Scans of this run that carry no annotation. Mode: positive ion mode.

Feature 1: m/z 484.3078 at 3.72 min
171.117: 9 / 188.148: 10 / 224.097: 9 / 229.208: 10 / 407.876: 11 / 437.441: 9 / 465.221: 10 / 470.227: 8 / 480.581: 10 / 484.305: 100

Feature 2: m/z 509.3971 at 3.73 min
82.046: 14 / 141.111: 11 / 159.118: 11 / 363.179: 11 / 371.049: 11 / 390.201: 10 / 437.345: 19 / 455.378: 18 / 456.338: 11 / 509.393: 100

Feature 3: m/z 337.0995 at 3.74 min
126.098: 61 / 148.046: 67 / 200.065: 80 / 207.021: 65 / 218.133: 71 / 262.105: 67 / 313.209: 84 / 319.093: 63 / 325.141: 100 / 335.209: 63

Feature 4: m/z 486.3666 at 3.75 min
123.121: 5 / 188.141: 4 / 194.113: 4 / 363.002: 5 / 400.834: 5 / 416.972: 4 / 484.190: 4 / 484.238: 7 / 484.305: 100 / 486.372: 31

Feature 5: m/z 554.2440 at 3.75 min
137.066: 24 / 237.143: 11 / 431.211: 10 / 500.213: 17 / 513.008: 10 / 518.224: 11 / 519.223: 14 / 525.645: 10 / 536.231: 18 / 554.251: 100

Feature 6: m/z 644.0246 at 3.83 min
147.123: 100 / 345.231: 82 / 404.826: 70 / 493.198: 80 / 495.411: 75 / 508.562: 73 / 513.597: 75 / 537.318: 73 / 544.453: 89 / 641.467: 100

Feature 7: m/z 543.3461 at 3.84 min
410.339: 20 / 427.366: 40 / 429.369: 7 / 445.377: 100 / 446.382: 37 / 447.397: 7 / 463.396: 25 / 464.397: 17 / 515.402: 8 / 541.319: 9

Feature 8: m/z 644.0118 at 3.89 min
220.032: 11 / 312.115: 10 / 395.300: 9 / 442.957: 9 / 562.459: 10 / 573.774: 9 / 592.320: 14 / 602.020: 11 / 640.997: 20 / 644.012: 100

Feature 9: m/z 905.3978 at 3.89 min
473.387: 11 / 522.292: 8 / 600.068: 9 / 602.143: 8 / 644.009: 9 / 683.169: 9 / 828.576: 9 / 901.356: 9 / 902.365: 13 / 905.386: 100

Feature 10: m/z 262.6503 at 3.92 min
105.076: 13 / 157.075: 11 / 174.083: 9 / 197.103: 14 / 205.102: 9 / 206.119: 15 / 215.121: 22 / 224.127: 100 / 233.131: 34 / 242.138: 73

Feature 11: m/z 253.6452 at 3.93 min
81.074: 18 / 176.086: 15 / 203.108: 15 / 215.128: 17 / 224.126: 85 / 233.133: 32 / 236.134: 17 / 242.138: 100 / 245.133: 13 / 251.148: 16

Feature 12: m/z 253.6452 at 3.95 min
81.075: 10 / 206.122: 15 / 224.128: 72 / 225.135: 11 / 233.131: 41 / 235.217: 9 / 236.137: 10 / 242.139: 100 / 245.144: 19 / 251.142: 22

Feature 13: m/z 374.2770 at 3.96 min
119.088: 5 / 145.105: 4 / 159.119: 5 / 171.120: 4 / 213.166: 8 / 245.154: 4 / 337.255: 5 / 355.264: 100 / 356.266: 31 / 374.276: 6

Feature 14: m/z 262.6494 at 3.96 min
150.064: 8 / 153.085: 7 / 164.081: 7 / 180.205: 7 / 218.079: 8 / 224.126: 29 / 233.130: 27 / 242.138: 100 / 243.304: 9 / 251.139: 18

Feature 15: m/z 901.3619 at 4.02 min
203.893: 13 / 229.150: 12 / 355.262: 31 / 356.274: 16 / 381.150: 15 / 424.104: 14 / 495.227: 12 / 611.249: 17 / 848.479: 13 / 901.361: 100

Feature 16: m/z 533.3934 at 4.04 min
124.092: 12 / 145.138: 18 / 212.165: 15 / 291.132: 15 / 399.316: 15 / 479.296: 12 / 515.390: 20 / 516.383: 19 / 531.374: 22 / 533.391: 100

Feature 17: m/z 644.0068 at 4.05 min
117.078: 9 / 147.050: 10 / 162.923: 11 / 364.096: 9 / 490.530: 10 / 499.303: 10 / 619.048: 13 / 640.996: 15 / 642.013: 12 / 644.011: 100

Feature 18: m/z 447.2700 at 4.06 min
171.007: 13 / 185.139: 13 / 201.055: 17 / 344.705: 14 / 428.141: 38 / 429.141: 20 / 430.135: 12 / 430.303: 15 / 445.172: 13 / 447.271: 100

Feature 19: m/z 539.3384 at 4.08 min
148.065: 27 / 227.143: 17 / 319.241: 23 / 337.253: 57 / 484.303: 100 / 485.307: 25 / 502.316: 68 / 503.321: 24 / 520.323: 37 / 521.334: 18

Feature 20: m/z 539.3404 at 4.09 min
148.063: 20 / 209.135: 9 / 319.242: 16 / 337.252: 30 / 484.307: 100 / 485.308: 32 / 502.318: 74 / 503.317: 16 / 520.329: 62 / 539.337: 10

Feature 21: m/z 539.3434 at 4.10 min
130.053: 14 / 148.065: 39 / 209.134: 18 / 337.255: 44 / 484.304: 100 / 485.310: 31 / 502.316: 76 / 503.319: 29 / 520.332: 49 / 521.326: 12

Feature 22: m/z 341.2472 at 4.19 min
128.064: 10 / 145.105: 12 / 159.117: 12 / 171.118: 20 / 185.147: 10 / 187.158: 10 / 217.134: 10 / 229.162: 10 / 302.095: 10 / 341.251: 100

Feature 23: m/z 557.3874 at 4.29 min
250.119: 4 / 457.323: 5 / 475.341: 11 / 501.283: 4 / 504.317: 12 / 505.320: 6 / 522.319: 5 / 540.346: 6 / 555.307: 8 / 557.393: 100

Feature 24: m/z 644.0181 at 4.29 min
160.999: 11 / 177.058: 13 / 303.182: 14 / 326.936: 11 / 441.155: 10 / 448.179: 11 / 574.252: 19 / 587.445: 11 / 640.998: 16 / 644.010: 100

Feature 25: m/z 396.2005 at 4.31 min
107.053: 38 / 228.127: 8 / 229.136: 33 / 230.136: 11 / 271.152: 13 / 272.129: 9 / 289.103: 9 / 289.155: 100 / 290.168: 17 / 396.198: 30

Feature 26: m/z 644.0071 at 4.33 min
170.102: 12 / 312.087: 12 / 313.164: 11 / 403.270: 15 / 480.816: 16 / 515.693: 11 / 589.326: 13 / 602.013: 15 / 640.994: 18 / 644.007: 100

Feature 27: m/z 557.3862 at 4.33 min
154.935: 12 / 323.260: 9 / 471.153: 11 / 491.169: 13 / 504.310: 19 / 522.332: 9 / 524.211: 9 / 531.196: 9 / 555.243: 11 / 557.392: 100

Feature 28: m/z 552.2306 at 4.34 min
357.283: 11 / 395.227: 37 / 413.238: 49 / 414.237: 15 / 431.242: 12 / 432.250: 11 / 493.193: 40 / 511.214: 29 / 529.211: 100 / 530.206: 15

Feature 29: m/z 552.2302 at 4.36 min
395.226: 21 / 413.232: 35 / 414.246: 11 / 431.248: 24 / 449.257: 9 / 493.197: 20 / 511.202: 21 / 512.207: 8 / 529.213: 100 / 530.215: 26

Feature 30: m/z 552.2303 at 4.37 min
395.227: 23 / 396.230: 12 / 413.240: 57 / 414.249: 13 / 431.246: 27 / 493.194: 32 / 511.206: 38 / 529.211: 100 / 530.215: 33 / 531.217: 15

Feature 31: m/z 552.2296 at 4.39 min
395.229: 28 / 413.237: 39 / 414.238: 15 / 431.244: 15 / 432.253: 9 / 493.194: 28 / 494.195: 12 / 511.201: 25 / 529.214: 100 / 530.219: 19

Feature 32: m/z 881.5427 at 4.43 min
337.254: 17 / 355.266: 63 / 356.262: 16 / 373.274: 100 / 374.277: 19 / 385.305: 17 / 389.271: 15 / 403.316: 17 / 409.291: 88 / 410.295: 31

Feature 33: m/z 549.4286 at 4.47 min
159.152: 31 / 395.227: 55 / 413.229: 42 / 431.255: 25 / 495.389: 34 / 511.204: 38 / 513.386: 22 / 514.422: 23 / 529.218: 100 / 549.426: 62

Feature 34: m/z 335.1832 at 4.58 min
83.090: 9 / 183.125: 15 / 252.107: 8 / 301.189: 10 / 302.106: 9 / 313.163: 9 / 314.669: 15 / 320.246: 11 / 325.184: 11 / 335.185: 100

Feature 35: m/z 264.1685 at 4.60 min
161.094: 8 / 170.080: 8 / 203.063: 9 / 215.124: 17 / 219.070: 9 / 224.125: 45 / 233.132: 100 / 234.134: 13 / 242.138: 68 / 251.145: 20

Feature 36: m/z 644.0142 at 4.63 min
161.033: 8 / 307.982: 7 / 556.874: 8 / 584.694: 7 / 590.435: 7 / 602.029: 12 / 635.707: 7 / 640.993: 13 / 641.504: 9 / 644.006: 100

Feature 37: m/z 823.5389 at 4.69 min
357.278: 22 / 395.230: 18 / 413.236: 65 / 431.250: 98 / 432.251: 25 / 432.285: 28 / 449.251: 50 / 467.266: 94 / 468.273: 33 / 823.543: 100

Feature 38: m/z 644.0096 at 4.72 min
256.149: 7 / 283.136: 7 / 298.111: 8 / 357.280: 8 / 388.108: 7 / 438.181: 9 / 458.703: 9 / 594.376: 7 / 641.019: 12 / 644.013: 100

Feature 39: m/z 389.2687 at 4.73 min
159.118: 10 / 177.020: 6 / 215.148: 7 / 245.154: 8 / 273.189: 7 / 353.243: 10 / 355.266: 12 / 371.249: 11 / 381.028: 6 / 389.273: 100

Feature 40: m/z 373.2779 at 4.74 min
181.106: 11 / 193.124: 13 / 239.180: 26 / 247.936: 10 / 276.693: 12 / 349.002: 11 / 355.264: 100 / 356.267: 25 / 358.006: 13 / 360.006: 12

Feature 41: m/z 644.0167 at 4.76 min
99.998: 10 / 191.095: 10 / 234.932: 9 / 240.892: 11 / 540.096: 9 / 630.516: 11 / 640.583: 10 / 640.997: 14 / 641.685: 10 / 644.011: 100

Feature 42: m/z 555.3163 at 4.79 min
144.104: 14 / 164.042: 12 / 213.164: 11 / 233.147: 14 / 247.024: 10 / 289.033: 12 / 333.213: 14 / 351.029: 10 / 507.192: 15 / 555.312: 100

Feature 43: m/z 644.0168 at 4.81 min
144.070: 9 / 223.955: 5 / 372.365: 6 / 457.028: 6 / 481.102: 6 / 601.122: 6 / 601.711: 7 / 602.087: 7 / 640.996: 7 / 644.009: 100

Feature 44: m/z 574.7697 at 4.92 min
127.039: 17 / 425.093: 23 / 481.082: 26 / 481.103: 27 / 511.199: 19 / 539.219: 17 / 561.989: 16 / 563.262: 92 / 563.765: 100 / 564.260: 21

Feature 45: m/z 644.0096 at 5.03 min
163.153: 12 / 171.011: 12 / 255.115: 9 / 311.084: 9 / 509.890: 9 / 585.293: 11 / 623.856: 9 / 632.305: 10 / 637.983: 9 / 644.016: 100

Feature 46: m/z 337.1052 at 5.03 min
188.143: 8 / 232.000: 7 / 260.998: 10 / 265.129: 7 / 268.952: 8 / 293.128: 6 / 313.137: 7 / 330.918: 6 / 333.952: 6 / 337.105: 100

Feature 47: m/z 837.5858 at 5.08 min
185.135: 11 / 284.208: 12 / 298.215: 11 / 573.384: 11 / 622.013: 10 / 653.456: 16 / 762.382: 10 / 799.029: 15 / 826.292: 10 / 837.577: 100

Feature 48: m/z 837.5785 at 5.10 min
97.996: 13 / 115.048: 13 / 140.116: 10 / 185.127: 11 / 223.094: 18 / 360.233: 17 / 740.292: 11 / 779.133: 13 / 831.000: 12 / 837.582: 100

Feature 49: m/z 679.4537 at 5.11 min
189.063: 4 / 335.157: 5 / 533.203: 4 / 537.533: 4 / 540.530: 4 / 607.575: 4 / 657.860: 4 / 672.780: 5 / 676.430: 5 / 679.460: 100

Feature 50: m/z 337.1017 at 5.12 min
150.054: 7 / 152.803: 10 / 153.033: 8 / 165.028: 8 / 250.202: 8 / 264.045: 7 / 286.970: 7 / 298.162: 10 / 332.878: 7 / 337.104: 100

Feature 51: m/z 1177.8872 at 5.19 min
275.201: 3 / 339.270: 4 / 357.280: 100 / 358.282: 23 / 359.286: 4 / 375.289: 12 / 376.291: 3 / 785.593: 28 / 786.594: 16 / 787.595: 5

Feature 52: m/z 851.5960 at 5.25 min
157.136: 13 / 185.134: 16 / 186.131: 20 / 199.183: 51 / 232.072: 15 / 237.036: 12 / 310.208: 13 / 623.570: 15 / 849.966: 14 / 851.594: 100

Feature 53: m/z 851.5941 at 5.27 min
185.125: 13 / 253.186: 12 / 298.212: 26 / 299.219: 10 / 310.215: 16 / 381.262: 14 / 467.250: 10 / 554.383: 11 / 668.474: 12 / 851.597: 100

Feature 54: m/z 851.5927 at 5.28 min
86.101: 11 / 157.139: 29 / 158.138: 11 / 197.132: 11 / 298.213: 34 / 411.295: 14 / 413.268: 14 / 459.348: 17 / 494.338: 13 / 851.594: 100

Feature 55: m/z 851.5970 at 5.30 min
109.106: 8 / 185.132: 42 / 298.217: 13 / 310.211: 27 / 366.278: 9 / 411.297: 12 / 441.311: 11 / 625.426: 10 / 668.472: 10 / 851.590: 100

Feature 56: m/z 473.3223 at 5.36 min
223.003: 9 / 285.093: 8 / 343.670: 9 / 359.251: 9 / 377.300: 10 / 412.657: 9 / 448.737: 9 / 453.960: 10 / 471.303: 27 / 473.322: 100

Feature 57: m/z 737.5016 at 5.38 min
133.106: 7 / 265.162: 6 / 351.102: 7 / 361.193: 6 / 411.041: 8 / 429.086: 8 / 498.227: 12 / 647.010: 6 / 661.564: 7 / 737.504: 100

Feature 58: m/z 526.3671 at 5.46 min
142.032: 100 / 149.134: 14 / 161.135: 12 / 173.022: 14 / 216.185: 11 / 255.214: 19 / 341.302: 14 / 343.310: 12 / 385.347: 26 / 478.218: 11

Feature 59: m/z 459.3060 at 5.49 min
120.974: 7 / 139.077: 7 / 299.256: 13 / 336.930: 8 / 354.888: 8 / 377.311: 7 / 419.216: 19 / 455.129: 10 / 456.850: 8 / 459.313: 100

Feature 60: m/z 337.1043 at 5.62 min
144.000: 9 / 220.146: 8 / 270.098: 14 / 296.135: 8 / 303.237: 8 / 315.223: 8 / 321.207: 8 / 335.253: 9 / 335.308: 12 / 337.104: 100

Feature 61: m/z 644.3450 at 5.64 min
154.936: 60 / 172.944: 28 / 190.957: 19 / 213.974: 25 / 521.263: 20 / 539.268: 100 / 540.268: 19 / 557.278: 39 / 559.292: 19 / 616.319: 20

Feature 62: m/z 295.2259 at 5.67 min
97.053: 9 / 99.122: 12 / 217.208: 11 / 237.233: 16 / 255.235: 37 / 264.119: 10 / 274.189: 13 / 277.221: 9 / 293.210: 13 / 295.224: 100

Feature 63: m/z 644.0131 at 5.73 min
136.924: 36 / 154.933: 50 / 172.947: 47 / 213.972: 41 / 539.269: 94 / 557.282: 100 / 558.292: 38 / 598.304: 38 / 616.328: 42 / 644.014: 74

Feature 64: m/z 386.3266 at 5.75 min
85.032: 100 / 115.092: 23 / 135.119: 42 / 149.135: 34 / 161.143: 23 / 175.153: 37 / 202.016: 22 / 327.254: 52 / 367.339: 26 / 383.231: 20

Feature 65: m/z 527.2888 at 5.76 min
106.055: 16 / 142.028: 44 / 142.941: 100 / 144.930: 15 / 160.949: 23 / 341.308: 39 / 342.314: 21 / 343.311: 19 / 421.283: 19 / 525.325: 15

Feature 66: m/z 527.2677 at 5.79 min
106.054: 15 / 135.121: 10 / 142.025: 8 / 142.943: 100 / 221.143: 8 / 341.307: 45 / 354.304: 9 / 508.304: 9 / 509.309: 8 / 524.420: 9

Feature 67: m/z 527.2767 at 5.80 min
142.941: 100 / 147.119: 7 / 160.954: 18 / 173.017: 8 / 341.305: 44 / 388.295: 7 / 441.197: 7 / 465.253: 7 / 525.284: 8 / 527.278: 19

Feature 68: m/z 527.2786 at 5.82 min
142.029: 20 / 142.943: 100 / 144.937: 21 / 160.955: 11 / 222.126: 9 / 339.294: 11 / 341.305: 12 / 342.305: 10 / 343.302: 10 / 463.728: 12

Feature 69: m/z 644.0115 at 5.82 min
136.927: 42 / 154.933: 37 / 172.945: 22 / 190.955: 23 / 213.973: 22 / 539.269: 100 / 540.279: 29 / 557.281: 96 / 558.283: 34 / 598.311: 30

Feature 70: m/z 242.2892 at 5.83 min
85.103: 6 / 86.111: 5 / 165.102: 10 / 166.018: 6 / 177.092: 5 / 242.286: 100

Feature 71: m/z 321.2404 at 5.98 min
85.034: 7 / 125.134: 5 / 137.135: 5 / 233.228: 6 / 263.237: 8 / 281.243: 7 / 282.254: 5 / 304.259: 5 / 319.229: 5 / 321.239: 100

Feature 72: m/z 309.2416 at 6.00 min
108.092: 7 / 111.044: 10 / 125.099: 14 / 168.027: 7 / 171.144: 7 / 231.032: 9 / 233.220: 7 / 251.128: 10 / 267.975: 10 / 309.237: 100

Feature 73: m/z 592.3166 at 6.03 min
180.106: 22 / 299.142: 8 / 301.155: 100 / 302.157: 11 / 303.176: 18 / 343.170: 10 / 344.172: 7 / 466.235: 8 / 467.233: 7 / 592.316: 15

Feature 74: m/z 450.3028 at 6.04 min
136.931: 11 / 155.013: 21 / 163.132: 15 / 278.285: 29 / 279.297: 14 / 296.295: 22 / 313.273: 100 / 393.247: 11 / 448.251: 48 / 450.296: 91

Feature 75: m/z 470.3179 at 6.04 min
81.075: 29 / 85.034: 100 / 91.061: 34 / 129.071: 42 / 132.093: 58 / 162.112: 24 / 327.295: 33 / 339.294: 22 / 411.251: 64 / 468.370: 32

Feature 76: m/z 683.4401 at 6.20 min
164.933: 8 / 203.184: 9 / 228.916: 10 / 348.201: 9 / 359.313: 11 / 415.273: 10 / 448.680: 10 / 539.523: 9 / 640.282: 9 / 683.433: 100

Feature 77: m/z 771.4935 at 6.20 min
89.066: 7 / 154.072: 10 / 171.065: 8 / 358.766: 8 / 364.169: 8 / 473.109: 10 / 500.834: 11 / 603.026: 7 / 676.191: 8 / 771.485: 100

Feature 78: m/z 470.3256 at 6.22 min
85.033: 47 / 131.086: 17 / 183.067: 12 / 223.047: 12 / 229.056: 13 / 326.283: 12 / 327.291: 48 / 467.307: 17 / 468.315: 26 / 470.326: 100

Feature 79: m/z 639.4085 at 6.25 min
168.042: 3 / 267.236: 3 / 371.216: 3 / 400.250: 2 / 535.650: 3 / 553.131: 2 / 553.297: 4 / 562.037: 3 / 568.244: 2 / 639.407: 100

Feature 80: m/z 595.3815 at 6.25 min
80.932: 4 / 162.114: 4 / 199.098: 4 / 301.151: 7 / 302.163: 8 / 394.327: 4 / 509.281: 5 / 549.800: 6 / 592.323: 6 / 595.382: 100

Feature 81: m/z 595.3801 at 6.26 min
171.066: 2 / 215.090: 3 / 296.082: 2 / 302.136: 2 / 302.160: 2 / 348.182: 2 / 570.365: 3 / 592.477: 3 / 593.339: 2 / 595.383: 100

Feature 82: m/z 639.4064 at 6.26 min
199.098: 3 / 219.117: 2 / 230.116: 3 / 271.155: 2 / 336.285: 3 / 338.310: 2 / 408.255: 3 / 600.213: 3 / 620.738: 2 / 639.407: 100

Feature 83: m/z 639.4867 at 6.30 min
321.212: 17 / 322.212: 5 / 339.222: 93 / 340.225: 20 / 341.229: 5 / 357.232: 91 / 358.236: 21 / 375.245: 36 / 376.245: 5 / 639.487: 100

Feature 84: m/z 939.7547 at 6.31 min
321.212: 10 / 339.222: 40 / 340.225: 8 / 345.238: 13 / 357.232: 44 / 358.236: 9 / 375.243: 18 / 639.488: 100 / 640.492: 39 / 641.493: 9

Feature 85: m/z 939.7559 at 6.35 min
321.211: 6 / 339.221: 30 / 340.224: 5 / 345.239: 5 / 357.232: 33 / 358.235: 6 / 375.242: 13 / 639.488: 100 / 640.491: 37 / 641.491: 8

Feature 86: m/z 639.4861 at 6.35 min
321.212: 24 / 339.221: 100 / 340.223: 19 / 357.233: 87 / 358.236: 26 / 359.239: 5 / 375.172: 4 / 375.243: 44 / 376.247: 9 / 639.488: 71

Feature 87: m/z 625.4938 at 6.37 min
245.940: 4 / 247.934: 3 / 323.256: 11 / 325.238: 3 / 331.952: 3 / 393.972: 4 / 477.991: 3 / 540.005: 9 / 622.030: 100 / 623.031: 28

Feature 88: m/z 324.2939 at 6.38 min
95.092: 25 / 129.096: 30 / 213.180: 30 / 247.240: 38 / 265.250: 62 / 283.167: 25 / 283.260: 37 / 302.201: 25 / 322.246: 45 / 324.290: 100

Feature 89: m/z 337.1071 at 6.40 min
97.107: 8 / 123.099: 12 / 164.939: 11 / 194.958: 8 / 212.109: 9 / 228.975: 9 / 259.138: 9 / 321.219: 9 / 335.301: 17 / 337.106: 100

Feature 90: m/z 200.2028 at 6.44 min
84.088: 9 / 99.111: 8 / 137.975: 9 / 142.975: 9 / 168.121: 8 / 169.053: 15 / 178.997: 11 / 181.232: 8 / 196.117: 11 / 200.205: 100

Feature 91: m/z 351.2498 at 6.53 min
182.166: 5 / 184.076: 13 / 215.044: 6 / 286.231: 5 / 300.921: 6 / 307.085: 5 / 319.196: 6 / 349.199: 6 / 349.315: 5 / 351.251: 100

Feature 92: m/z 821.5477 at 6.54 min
184.074: 15 / 257.085: 8 / 351.253: 8 / 413.258: 11 / 415.271: 10 / 431.273: 16 / 432.287: 8 / 619.289: 7 / 819.301: 8 / 821.548: 100

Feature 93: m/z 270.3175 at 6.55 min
83.026: 6 / 158.927: 7 / 171.000: 7 / 192.959: 6 / 231.128: 6 / 251.180: 6 / 255.844: 6 / 256.077: 9 / 261.789: 5 / 270.319: 100

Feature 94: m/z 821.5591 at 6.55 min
136.129: 7 / 184.073: 9 / 251.202: 6 / 304.154: 5 / 413.265: 12 / 431.271: 12 / 817.598: 7 / 817.650: 5 / 819.398: 6 / 821.551: 100

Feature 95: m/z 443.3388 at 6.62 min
179.106: 8 / 211.173: 8 / 331.238: 8 / 347.252: 8 / 356.250: 8 / 367.197: 13 / 372.261: 8 / 437.319: 12 / 441.316: 9 / 443.337: 100

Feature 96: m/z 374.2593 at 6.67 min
97.104: 11 / 131.001: 17 / 132.013: 9 / 137.134: 12 / 149.018: 10 / 163.151: 9 / 243.150: 13 / 337.168: 9 / 337.193: 11 / 374.261: 100

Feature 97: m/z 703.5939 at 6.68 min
86.098: 5 / 125.012: 5 / 184.076: 100 / 185.080: 8 / 287.152: 4 / 303.094: 4 / 418.213: 4 / 424.825: 5 / 513.234: 4 / 644.008: 8

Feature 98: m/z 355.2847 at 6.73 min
95.090: 22 / 109.104: 22 / 123.118: 12 / 135.120: 13 / 141.131: 11 / 245.228: 37 / 246.234: 12 / 263.240: 100 / 264.245: 14 / 355.281: 61

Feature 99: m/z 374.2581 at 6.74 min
95.091: 6 / 149.015: 7 / 197.132: 6 / 245.231: 9 / 263.235: 5 / 319.195: 13 / 337.206: 21 / 338.209: 11 / 355.213: 8 / 374.259: 100

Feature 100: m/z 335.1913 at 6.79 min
193.106: 43 / 205.071: 57 / 213.122: 49 / 216.060: 55 / 247.037: 63 / 322.883: 45 / 331.122: 51 / 333.151: 100 / 333.329: 55 / 335.188: 67

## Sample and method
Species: Homo sapiens
MS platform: impact
Study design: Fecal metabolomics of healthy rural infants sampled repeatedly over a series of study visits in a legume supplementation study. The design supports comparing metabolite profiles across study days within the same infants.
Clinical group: healthy
Extract: ethanol-water (9:1)
Material: feces
Method: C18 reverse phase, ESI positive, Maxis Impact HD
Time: day 2
Project: Malawi Legume Study
Accession: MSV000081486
